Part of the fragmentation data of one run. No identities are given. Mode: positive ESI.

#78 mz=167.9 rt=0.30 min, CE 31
150.0 / 100
149.1 / 73
121.1 / 61
139.1 / 50
151.1 / 47
140.1 / 30
122.2 / 26
123.2 / 18
125.1 / 14
107.1 / 14
126.1 / 10
105.1 / 9
109.2 / 8
131.2 / 7
111.2 / 5
93.2 / 5
135.2 / 4
124.2 / 4
97.1 / 4
95.3 / 3
136.9 / 3
106.1 / 3

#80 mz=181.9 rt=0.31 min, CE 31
134.1 / 100
133.1 / 48
135.1 / 40
164.0 / 22
163.2 / 18
138.2 / 11
154.1 / 8
136.1 / 6
153.0 / 5
165.0 / 4
162.0 / 3
139.2 / 3
149.1 / 2
161.0 / 2
105.2 / 2
121.1 / 2
140.2 / 2
123.2 / 1
125.2 / 1
150.1 / 1
114.2 / 1

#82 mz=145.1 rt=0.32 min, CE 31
85.1 / 100
127.1 / 42
86.1 / 6
103.1 / 5
99.2 / 3

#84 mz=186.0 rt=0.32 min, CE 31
170.1 / 100
167.1 / 43
169.1 / 35
168.2 / 28
110.2 / 26
120.1 / 13
143.1 / 12
157.1 / 11
104.1 / 10
123.1 / 9
95.0 / 9
139.1 / 8
140.1 / 7
77.1 / 6
151.1 / 6
142.4 / 5
149.2 / 4
111.2 / 4
158.2 / 3
109.6 / 3
141.1 / 3
126.1 / 3

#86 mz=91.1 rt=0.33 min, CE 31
73.1 / 100
63.2 / 2
75.2 / 2
74.0 / 1

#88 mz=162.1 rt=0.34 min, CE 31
144.0 / 100
145.1 / 58
143.0 / 34
119.1 / 31
117.2 / 23
132.1 / 22
133.2 / 16
135.1 / 13
146.1 / 12
105.2 / 12
121.1 / 12
87.2 / 11
130.1 / 10
134.2 / 10
118.2 / 9
115.3 / 7
131.1 / 7
116.1 / 6
113.2 / 6
73.1 / 5
153.0 / 4
125.1 / 4

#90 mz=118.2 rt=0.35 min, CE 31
72.2 / 100
100.1 / 45
101.0 / 23
118.1 / 16
90.1 / 10
75.0 / 8
91.2 / 6
86.1 / 6
73.1 / 5
59.3 / 5
76.1 / 5
58.0 / 4
99.2 / 4
60.2 / 2
74.1 / 2
87.2 / 2
89.1 / 1
70.4 / 1

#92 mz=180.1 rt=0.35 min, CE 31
163.1 / 100
134.1 / 54
133.1 / 47
162.1 / 44
152.1 / 19
161.3 / 17
138.1 / 16
135.1 / 14
151.0 / 11
132.2 / 5
145.1 / 5
137.3 / 5
165.1 / 4
105.1 / 4
123.1 / 4
147.1 / 4
121.2 / 4
164.2 / 3
119.2 / 2
148.0 / 2
149.1 / 1
112.2 / 1

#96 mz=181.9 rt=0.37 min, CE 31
134.1 / 100
133.2 / 48
135.1 / 42
164.0 / 29
163.2 / 15
138.2 / 11
154.1 / 8
136.1 / 6
165.0 / 5
162.0 / 4
153.1 / 3
139.2 / 3
123.1 / 3
105.1 / 3
149.0 / 3
125.2 / 2
121.2 / 2
160.9 / 2
140.2 / 2
111.3 / 1

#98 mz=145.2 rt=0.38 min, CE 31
85.1 / 100
127.1 / 45
86.2 / 6
103.1 / 5
99.2 / 3

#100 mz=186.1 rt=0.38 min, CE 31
170.0 / 100
167.1 / 47
169.1 / 46
110.1 / 29
168.2 / 25
143.2 / 14
120.0 / 14
157.1 / 11
104.1 / 10
123.2 / 8
95.1 / 8
139.1 / 7
77.1 / 7
151.2 / 7
140.2 / 5
142.6 / 5
149.2 / 4
111.1 / 4
141.1 / 4
158.1 / 3
125.0 / 3
153.1 / 3

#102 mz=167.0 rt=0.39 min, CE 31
149.1 / 100
121.1 / 85
120.1 / 49
139.1 / 41
123.3 / 25
148.1 / 24
138.1 / 21
107.2 / 17
125.2 / 15
105.1 / 14
150.1 / 11
124.2 / 9
122.4 / 8
135.0 / 7
109.2 / 6
136.1 / 5
131.1 / 5
111.2 / 4
140.2 / 4
95.2 / 3
130.2 / 3
81.2 / 3

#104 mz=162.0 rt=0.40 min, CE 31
144.0 / 100
145.1 / 46
143.0 / 42
119.1 / 34
117.1 / 21
132.0 / 20
133.2 / 16
87.2 / 16
146.0 / 13
115.1 / 13
105.0 / 9
125.1 / 9
134.2 / 7
116.1 / 7
129.9 / 7
101.2 / 7
121.2 / 6
131.1 / 5
118.4 / 5
135.0 / 5
113.1 / 5
127.3 / 4

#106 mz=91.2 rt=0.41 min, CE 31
73.1 / 100
74.1 / 2
63.2 / 1

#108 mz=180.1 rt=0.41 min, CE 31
163.1 / 100
134.1 / 63
133.1 / 47
162.0 / 32
138.2 / 16
135.1 / 15
152.2 / 15
161.2 / 14
151.1 / 9
132.2 / 5
164.2 / 4
105.1 / 4
145.1 / 4
165.1 / 3
123.1 / 2
137.1 / 2
121.2 / 2
120.2 / 2
144.2 / 2
153.2 / 2
150.1 / 2
139.2 / 2

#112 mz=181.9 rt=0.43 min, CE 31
134.1 / 100
133.2 / 47
135.1 / 40
164.0 / 23
163.3 / 17
138.2 / 12
154.1 / 7
136.1 / 5
165.0 / 4
162.1 / 4
139.2 / 3
123.1 / 3
153.0 / 3
140.2 / 2
105.2 / 2
161.4 / 2
121.1 / 2
137.3 / 1
107.2 / 1

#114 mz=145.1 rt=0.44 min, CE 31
85.2 / 100
127.1 / 33
86.1 / 4
103.1 / 3
99.1 / 3

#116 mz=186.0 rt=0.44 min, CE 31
170.0 / 100
167.1 / 51
169.1 / 37
110.1 / 33
168.3 / 27
143.1 / 15
120.1 / 15
157.1 / 13
139.1 / 11
104.0 / 11
123.2 / 10
95.1 / 8
151.2 / 6
77.1 / 6
149.1 / 5
142.5 / 5
111.2 / 5
126.2 / 5
140.1 / 4
141.1 / 4
100.1 / 3
138.1 / 3

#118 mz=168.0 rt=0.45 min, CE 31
150.0 / 100
149.1 / 64
151.2 / 44
121.1 / 43
139.1 / 29
140.1 / 24
122.2 / 21
125.2 / 16
107.2 / 15
123.1 / 14
109.1 / 11
105.1 / 7
124.1 / 6
126.1 / 6
111.2 / 4
131.2 / 4
138.2 / 4
95.1 / 4
135.1 / 3
97.1 / 3
93.1 / 3
97.9 / 3

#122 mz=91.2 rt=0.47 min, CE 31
73.1 / 100
75.1 / 2
91.1 / 1

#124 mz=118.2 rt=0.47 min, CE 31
72.2 / 100
100.1 / 51
101.1 / 19
90.1 / 10
75.1 / 8
118.1 / 7
99.3 / 7
91.2 / 6
59.2 / 6
73.2 / 4
86.2 / 4
58.2 / 3
76.1 / 3
60.4 / 2
74.2 / 2
70.2 / 1
57.4 / 1

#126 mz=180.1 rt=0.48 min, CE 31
163.1 / 100
134.1 / 81
133.1 / 64
162.1 / 44
138.2 / 25
135.2 / 19
161.3 / 18
152.1 / 18
150.9 / 12
132.3 / 6
164.1 / 5
105.1 / 5
145.1 / 5
137.2 / 3
123.1 / 3
165.1 / 3
147.0 / 2
121.2 / 2
153.2 / 2
107.2 / 2
120.2 / 2
136.2 / 2

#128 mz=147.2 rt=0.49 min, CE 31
129.1 / 100
72.2 / 50
75.1 / 26
130.2 / 13
112.1 / 12
73.1 / 3
58.2 / 3
76.2 / 1
101.2 / 1
113.2 / 1

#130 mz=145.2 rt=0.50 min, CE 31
85.1 / 100
127.1 / 50
129.2 / 10
136.7 / 7
86.1 / 7
72.1 / 5
103.2 / 5
99.2 / 3
75.2 / 3
128.2 / 2
112.1 / 2
112.7 / 1
115.1 / 1
79.7 / 1

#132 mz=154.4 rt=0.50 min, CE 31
135.9 / 100
137.1 / 28
110.2 / 11
109.1 / 11
126.0 / 7
127.1 / 6
108.2 / 6
95.2 / 5
138.2 / 3
93.2 / 3
112.1 / 3
113.1 / 3
96.1 / 2
111.1 / 2
145.6 / 2
122.1 / 2
98.1 / 2
94.1 / 2
97.1 / 1
99.1 / 1
119.2 / 1
123.1 / 1

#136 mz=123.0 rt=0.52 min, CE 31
81.1 / 100
105.1 / 69
95.2 / 52
79.0 / 36
114.7 / 18
57.2 / 17
94.0 / 17
113.7 / 15
67.2 / 15
104.1 / 11
100.1 / 10
113.0 / 9
93.0 / 7
123.0 / 5
82.1 / 3
77.2 / 2
56.5 / 2
58.3 / 2
63.3 / 1
92.0 / 1
83.9 / 1
61.4 / 1

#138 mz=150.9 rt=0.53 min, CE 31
133.0 / 100
132.2 / 11
107.1 / 10
109.1 / 8
123.1 / 8
126.7 / 3
151.0 / 2
93.2 / 1
122.2 / 1

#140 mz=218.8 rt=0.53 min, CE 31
200.9 / 100
218.8 / 6

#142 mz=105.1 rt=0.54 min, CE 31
87.1 / 100

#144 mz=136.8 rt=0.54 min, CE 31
118.0 / 100
119.0 / 31
107.9 / 20
95.2 / 14
109.1 / 11
81.1 / 10
117.1 / 8
93.1 / 7
116.2 / 6
94.6 / 4
101.2 / 3
100.2 / 3
90.1 / 2
112.7 / 2
91.1 / 2
128.4 / 2
57.3 / 1
123.7 / 1
92.5 / 1
105.0 / 1

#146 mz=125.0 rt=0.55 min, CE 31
115.2 / 100
85.1 / 14
97.2 / 9
98.2 / 6
84.3 / 4
107.0 / 4
82.2 / 3
108.2 / 3
96.1 / 3
79.1 / 3
102.3 / 2
81.1 / 2
80.2 / 2
106.2 / 2
117.4 / 2
69.3 / 1
90.9 / 1
103.3 / 1

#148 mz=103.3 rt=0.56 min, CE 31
86.1 / 100
85.0 / 19
71.1 / 2

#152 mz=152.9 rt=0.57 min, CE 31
135.0 / 100
143.7 / 83
109.1 / 23
134.2 / 22
125.2 / 13
108.2 / 12
107.2 / 12
124.2 / 11
95.1 / 10
121.1 / 10
136.1 / 10
110.1 / 7
93.1 / 5
111.1 / 3
130.1 / 3
84.1 / 3
133.2 / 3
97.2 / 2
123.4 / 2
106.0 / 2
96.2 / 2
129.3 / 2

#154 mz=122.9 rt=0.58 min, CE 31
81.2 / 100
95.2 / 80
79.0 / 36
57.1 / 34
94.1 / 23
105.0 / 22
123.0 / 21
114.7 / 13
76.1 / 10
103.2 / 10
67.0 / 9
100.2 / 8
113.6 / 8
80.6 / 6
104.2 / 6
87.0 / 3
93.2 / 2
106.1 / 2

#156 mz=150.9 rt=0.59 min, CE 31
133.0 / 100
107.2 / 15
132.3 / 15
123.2 / 14
109.2 / 13
127.0 / 8
134.2 / 3
91.1 / 2
105.1 / 2
122.2 / 2
142.0 / 1
104.1 / 1
93.2 / 1
131.2 / 1
88.9 / 1
106.2 / 1

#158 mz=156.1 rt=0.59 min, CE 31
110.1 / 100
111.1 / 2
95.2 / 2

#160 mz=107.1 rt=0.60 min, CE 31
89.0 / 100
107.1 / 17
87.7 / 17
79.1 / 15
98.8 / 2
74.3 / 2
91.3 / 1

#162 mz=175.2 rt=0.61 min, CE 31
158.1 / 100
157.1 / 72
60.1 / 52
116.1 / 47
130.2 / 35
70.1 / 5
112.2 / 4
114.2 / 4
115.3 / 3
140.1 / 3
159.2 / 2
72.2 / 2
117.1 / 2
133.2 / 1
131.2 / 1

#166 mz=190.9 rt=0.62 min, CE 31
122.9 / 100

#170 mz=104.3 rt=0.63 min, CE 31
60.2 / 100
104.2 / 66
61.3 / 4
86.3 / 3

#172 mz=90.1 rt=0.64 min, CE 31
72.0 / 100
61.9 / 10

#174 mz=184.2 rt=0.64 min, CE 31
86.1 / 100
125.1 / 27
60.1 / 12
87.2 / 5
166.2 / 3
71.2 / 2
104.2 / 1

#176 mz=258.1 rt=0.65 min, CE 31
104.1 / 100
105.2 / 2

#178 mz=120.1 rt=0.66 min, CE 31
102.1 / 100
74.1 / 91

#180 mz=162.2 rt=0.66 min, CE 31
103.1 / 100
60.1 / 93
102.2 / 34
85.0 / 5
61.2 / 5
104.0 / 4
162.2 / 2

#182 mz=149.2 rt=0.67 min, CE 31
130.1 / 100
102.1 / 19
131.1 / 16
103.2 / 2
84.1 / 2

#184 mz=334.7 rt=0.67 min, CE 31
261.0 / 100
173.1 / 20
99.0 / 7
163.1 / 7
243.0 / 6
155.1 / 4
148.0 / 4
172.2 / 2
317.1 / 2
127.1 / 2
109.2 / 1
316.2 / 1
145.1 / 1

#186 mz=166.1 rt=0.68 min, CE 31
75.1 / 100
149.0 / 71
74.1 / 33
131.1 / 7
147.9 / 6
56.1 / 6
102.1 / 4
119.9 / 2
100.1 / 2

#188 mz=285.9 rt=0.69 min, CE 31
268.0 / 100
90.2 / 5
170.1 / 1

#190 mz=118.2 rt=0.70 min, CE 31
60.1 / 100
59.1 / 36
118.1 / 26
72.1 / 5
100.2 / 5
61.2 / 2
90.1 / 1

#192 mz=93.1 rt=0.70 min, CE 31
75.2 / 100
57.2 / 8
74.6 / 3

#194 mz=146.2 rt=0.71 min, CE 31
60.1 / 100
87.0 / 74
85.1 / 9
127.1 / 6
128.2 / 3
61.3 / 2
88.1 / 2
99.2 / 1
100.2 / 1

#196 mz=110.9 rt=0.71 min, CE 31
93.1 / 100
83.2 / 83
69.2 / 59
82.1 / 24
111.2 / 23
81.2 / 19
55.4 / 13
101.3 / 12
67.1 / 10
68.2 / 8
102.8 / 7
95.1 / 6
94.1 / 6
57.1 / 4
56.5 / 3
65.2 / 2
54.2 / 2

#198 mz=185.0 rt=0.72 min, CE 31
93.2 / 100
75.1 / 3
57.1 / 1

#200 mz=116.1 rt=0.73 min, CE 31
70.1 / 100
116.2 / 1

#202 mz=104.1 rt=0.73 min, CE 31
86.1 / 100
58.1 / 12
104.1 / 1

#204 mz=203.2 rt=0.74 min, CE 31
158.1 / 100
116.1 / 50
88.2 / 37
172.1 / 16
159.1 / 7
133.2 / 7
115.2 / 7
70.1 / 5
185.1 / 5
117.2 / 3
186.2 / 3
114.2 / 1
89.2 / 1
72.2 / 1
71.2 / 1
173.2 / 1

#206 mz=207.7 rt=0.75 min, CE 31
88.1 / 100
190.2 / 24
189.1 / 16
162.2 / 10
134.2 / 8
103.1 / 7
133.1 / 7
164.2 / 6
70.2 / 5
161.2 / 4
105.1 / 3
147.1 / 3
180.0 / 3
159.0 / 3
171.4 / 3
123.2 / 2
207.6 / 2
160.1 / 2
172.1 / 2
151.0 / 2
149.2 / 2
116.2 / 2

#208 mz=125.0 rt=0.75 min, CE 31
84.1 / 100
97.2 / 96
107.1 / 65
109.2 / 62
81.2 / 49
108.2 / 39
96.2 / 36
79.1 / 19
83.2 / 19
82.2 / 16
68.3 / 15
69.2 / 14
106.2 / 11
55.2 / 10
79.9 / 8
85.4 / 7
58.3 / 6
110.0 / 6
95.3 / 5
80.5 / 4
93.3 / 4
105.0 / 2

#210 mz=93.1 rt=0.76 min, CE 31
75.2 / 100
57.1 / 7

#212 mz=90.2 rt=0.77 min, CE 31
72.2 / 100
62.1 / 5
73.2 / 4
61.4 / 2

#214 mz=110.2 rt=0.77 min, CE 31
93.1 / 100
101.2 / 6
67.1 / 2
82.1 / 1
81.2 / 1

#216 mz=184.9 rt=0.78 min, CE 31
93.1 / 100
167.1 / 7
75.1 / 5
110.1 / 4
142.0 / 2
139.2 / 2
57.1 / 2
157.2 / 1
124.9 / 1
86.3 / 1

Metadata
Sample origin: Rattus norvegicus
Instrument: Thermo Q Exactive Orbitrap
Material: brain tissue
Method: positive mode, reversed phase C18-PFP
This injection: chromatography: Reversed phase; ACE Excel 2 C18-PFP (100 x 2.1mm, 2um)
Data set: Cocaine administration and withdrawal
Repository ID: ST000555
